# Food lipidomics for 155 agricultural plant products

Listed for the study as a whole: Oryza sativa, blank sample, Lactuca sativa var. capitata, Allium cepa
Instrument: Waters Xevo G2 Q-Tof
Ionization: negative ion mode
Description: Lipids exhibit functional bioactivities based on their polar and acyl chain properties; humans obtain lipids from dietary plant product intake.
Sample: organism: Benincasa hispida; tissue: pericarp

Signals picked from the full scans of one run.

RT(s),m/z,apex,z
841,136.860,1.7e2,-
841,243.900,3.9e2,-
841,278.742,3.1e2,-
841,134.865,5.9e2,-
841,178.975,3.0e2,-
841,137.011,2.4e2,-
842,256.953,1.7e2,-
842,141.872,2.7e2,-
842,134.038,2.2e2,-
842,276.747,1.9e2,-
842,341.046,1.8e2,-
842,189.858,4.7e2,-
842,143.865,2.3e2,-
842,130.043,2.2e2,-
843,134.861,3.1e2,-
843,182.922,2.4e2,-
843,669.451,2.2e2,-
843,221.841,4.3e2,-
843,320.719,4.3e2,-
843,199.807,3.4e2,-
843,164.839,2.1e2,-
843,187.862,6.0e2,-
844,162.841,4.2e2,-
844,234.767,1.7e2,-
844,136.867,3.0e2,-
844,144.881,2.4e2,-
844,195.905,2.2e2,-
845,210.952,3.0e2,-
845,106.041,2.1e2,-
845,219.847,6.3e2,-
845,243.902,3.6e2,-
845,320.718,3.2e2,-
845,278.741,2.3e2,-
845,341.052,2.1e2,-
846,180.840,5.3e2,-
847,141.867,1.8e2,-
847,176.840,5.8e2,-
847,178.978,5.4e2,-
847,322.718,3.0e2,-
848,187.862,5.0e2,-
848,182.923,5.0e2,-
848,141.870,3.7e2,-
848,160.842,2.6e2,-
849,142.882,1.7e2,-
849,134.865,5.2e2,-
849,210.948,4.1e2,-
849,134.035,1.9e2,-
849,134.040,2.7e2,-
849,144.887,2.0e2,-
850,107.022,2.8e2,-
850,160.845,3.6e2,-
850,144.881,3.1e2,-
850,143.864,2.8e2,-
850,195.907,1.9e2,-
850,162.839,4.9e2,-
850,100.933,2.3e2,-
851,178.974,3.1e2,-
851,278.738,1.8e2,-
852,168.887,4.7e2,-
852,107.024,2.2e2,-
852,243.898,3.8e2,-
852,132.870,3.6e2,-
853,257.824,3.4e2,-
853,214.880,3.1e2,-
853,136.862,3.7e2,-
854,255.825,3.6e2,-
854,141.870,2.9e2,-
854,106.037,2.9e2,-
854,322.721,2.4e2,-
854,210.952,5.2e2,-
854,148.056,2.0e2,-
854,132.867,2.8e2,-
855,255.822,2.6e2,-
855,189.853,2.5e2,-
855,320.717,3.4e2,-
855,322.717,4.0e2,-
855,693.449,2.8e2,-
856,279.861,4.0e2,-
856,144.885,3.5e2,-
856,199.805,4.7e2,-
856,169.876,1.8e2,-
856,303.947,2.7e2,-
856,170.884,2.1e2,-
856,133.039,1.8e2,-
857,141.867,3.2e2,-
858,106.042,2.5e2,-
858,174.958,2.1e2,-
858,210.953,4.7e2,-
858,124.047,5.0e2,-
859,182.923,3.0e2,-
859,148.052,2.5e2,-
859,214.884,2.0e2,-
859,305.938,1.8e2,-
859,180.924,4.2e2,-
859,119.026,2.5e2,-
859,261.892,4.3e2,-
859,168.885,4.2e2,-
859,136.860,1.8e2,-
860,178.975,4.0e2,-
860,257.821,3.2e2,-
860,102.948,2.3e2,-
860,160.843,4.2e2,-
860,125.874,3.6e2,-
860,341.052,2.3e2,-
861,142.881,2.1e2,-
861,120.060,1.7e2,-
861,146.936,4.6e2,-
861,141.868,2.8e2,-
861,106.043,3.2e2,-
861,168.890,2.8e2,-
861,146.963,2.8e2,-
861,195.910,2.3e2,-
861,276.737,1.8e2,-
862,182.947,4.7e2,-
862,255.823,3.8e2,-
862,206.971,3.3e2,-
862,219.848,4.9e2,-
862,136.865,2.6e2,-
863,109.043,3.8e2,-
863,162.839,3.7e2,-
863,256.954,1.7e2,-
863,137.010,3.6e2,-
863,221.847,3.6e2,-
864,189.861,3.6e2,-
864,170.887,1.7e2,-
864,210.950,3.4e2,-
864,121.038,3.3e2,-
864,322.716,2.9e2,-
865,303.938,2.2e2,-
865,107.027,3.4e2,-
865,261.890,2.7e2,-
866,162.834,2.8e2,-
866,221.843,5.7e2,-
866,199.806,4.6e2,-
867,671.473,1.8e2,-
867,341.050,3.1e2,-
867,144.880,3.1e2,-
868,143.868,2.6e2,-
868,182.921,2.0e2,-
868,107.025,2.4e2,-
